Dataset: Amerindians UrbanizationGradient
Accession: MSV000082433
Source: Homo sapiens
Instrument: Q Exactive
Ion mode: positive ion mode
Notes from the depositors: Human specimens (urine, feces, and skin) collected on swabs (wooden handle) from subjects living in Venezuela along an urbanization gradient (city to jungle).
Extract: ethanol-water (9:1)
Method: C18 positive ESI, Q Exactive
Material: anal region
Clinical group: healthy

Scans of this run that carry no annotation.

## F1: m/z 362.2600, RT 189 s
m/z|Rel. Int.
59.0496|888
81.0701|570
93.0699|616
95.0855|631
99.0441|726
107.0855|897
125.0961|999
143.1067|719
167.0704|860
291.1947|914

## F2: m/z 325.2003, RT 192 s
m/z|Rel. Int.
71.0494|516
99.0441|919
101.0597|532
109.0648|557
123.0804|579
125.0961|459
167.0704|486
183.1020|464
289.1789|575
325.1986|999

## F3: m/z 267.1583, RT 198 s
m/z|Rel. Int.
81.0701|372
93.0699|393
99.0441|558
107.0856|353
121.1012|430
189.1273|407
191.1067|376
209.1170|574
249.1485|633
267.1559|999

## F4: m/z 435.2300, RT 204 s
m/z|Rel. Int.
81.0700|45
83.0857|45
99.0440|50
107.0856|50
123.0805|42
125.0961|79
133.1013|45
167.0698|52
245.1381|65
435.2281|999

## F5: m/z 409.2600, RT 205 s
m/z|Rel. Int.
83.0492|131
85.0649|161
95.0855|131
99.0441|245
107.0856|201
109.0647|196
123.0804|202
125.0961|225
135.0804|127
409.2576|999

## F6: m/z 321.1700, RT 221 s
m/z|Rel. Int.
81.0701|327
85.0648|217
95.0855|403
99.0442|213
107.0856|294
109.0648|244
123.0804|225
303.1581|399
303.1951|239
321.1669|999

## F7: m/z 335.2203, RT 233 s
m/z|Rel. Int.
81.0701|83
93.0699|86
95.0855|111
99.0441|98
107.0855|96
119.0854|90
123.0805|75
147.1164|91
317.2111|94
335.2193|999

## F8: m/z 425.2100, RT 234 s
m/z|Rel. Int.
93.0700|68
95.0855|77
99.0443|85
107.0855|85
123.0806|64
125.0961|71
135.0806|67
153.0910|66
163.1120|61
425.2074|999

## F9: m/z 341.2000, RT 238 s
m/z|Rel. Int.
81.0701|743
95.0855|793
97.0649|890
107.0856|792
125.0598|877
135.1168|999
153.0911|796
217.1431|714
305.1743|651
323.1852|687

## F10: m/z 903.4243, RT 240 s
m/z|Rel. Int.
227.0594|69
227.1282|27
241.0748|37
245.0696|314
263.0800|193
283.0847|94
301.0952|280
319.1061|46
471.1901|999
472.1935|82

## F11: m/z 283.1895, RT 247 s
m/z|Rel. Int.
57.0704|580
69.0702|534
71.0858|568
81.0700|892
93.0700|609
95.0855|999
107.0855|524
135.1167|533
265.1797|778
283.1881|658

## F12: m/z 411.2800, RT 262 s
m/z|Rel. Int.
81.0701|274
93.0700|296
99.0442|302
107.0855|288
121.1013|224
125.0962|316
205.1224|258
223.1329|317
393.2644|212
411.2750|999

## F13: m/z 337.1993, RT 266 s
m/z|Rel. Int.
81.0701|87
93.0701|73
95.0855|109
107.0856|124
109.1011|92
149.0958|70
273.2213|126
301.2172|103
319.2266|146
337.1982|999

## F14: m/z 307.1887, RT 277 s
m/z|Rel. Int.
93.0699|161
95.0855|129
107.0855|122
109.1012|187
127.1118|177
134.0964|123
135.0805|124
147.1169|120
289.1790|215
307.1877|999

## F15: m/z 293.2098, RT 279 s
m/z|Rel. Int.
71.0859|402
81.0701|430
93.0699|383
95.0856|523
99.0804|378
151.1118|762
163.1118|542
177.1274|440
275.2001|649
293.2074|999

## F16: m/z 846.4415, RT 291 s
m/z|Rel. Int.
69.0338|40
107.0855|49
111.0440|18
119.0855|999
120.0888|34
129.0545|32
135.0804|310
147.0651|30
281.1378|45
415.2114|110

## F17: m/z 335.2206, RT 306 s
m/z|Rel. Int.
57.0704|90
71.0859|145
81.0701|103
85.1013|117
89.0598|342
95.0856|98
109.1013|117
201.1637|331
271.2053|236
335.2190|999

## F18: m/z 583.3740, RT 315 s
m/z|Rel. Int.
81.0699|929
95.0856|950
97.1012|626
99.0440|606
107.0856|844
109.1013|770
119.0853|606
125.0962|999
133.1013|634
227.1273|593

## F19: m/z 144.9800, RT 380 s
m/z|Rel. Int.
62.9295|169
103.9555|87
121.9661|999
122.9696|10
144.9822|100

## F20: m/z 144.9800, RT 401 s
m/z|Rel. Int.
62.9294|167
103.9555|93
121.9661|999
144.9821|101

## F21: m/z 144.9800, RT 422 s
m/z|Rel. Int.
62.9295|170
103.9556|105
121.9662|999
144.9822|79

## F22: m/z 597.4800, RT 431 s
m/z|Rel. Int.
57.0704|26
71.0859|24
73.0287|32
81.0701|126
89.0597|24
93.0700|25
95.0856|49
151.1117|28
411.3622|999
412.3660|101

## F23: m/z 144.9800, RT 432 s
m/z|Rel. Int.
62.9295|172
103.9555|108
121.9661|999
122.9696|12
144.9821|74

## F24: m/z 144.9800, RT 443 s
m/z|Rel. Int.
62.9295|176
103.9555|110
121.9661|999
144.9821|68

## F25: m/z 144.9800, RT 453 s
m/z|Rel. Int.
62.9295|162
80.9395|11
103.9555|103
121.9661|999
122.9697|11
144.9821|73

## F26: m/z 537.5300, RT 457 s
m/z|Rel. Int.
57.0704|16
81.0702|14
281.2947|323
282.2784|999
283.2813|87
299.3051|238
300.3088|15
310.3094|16
518.4758|15
537.5278|49
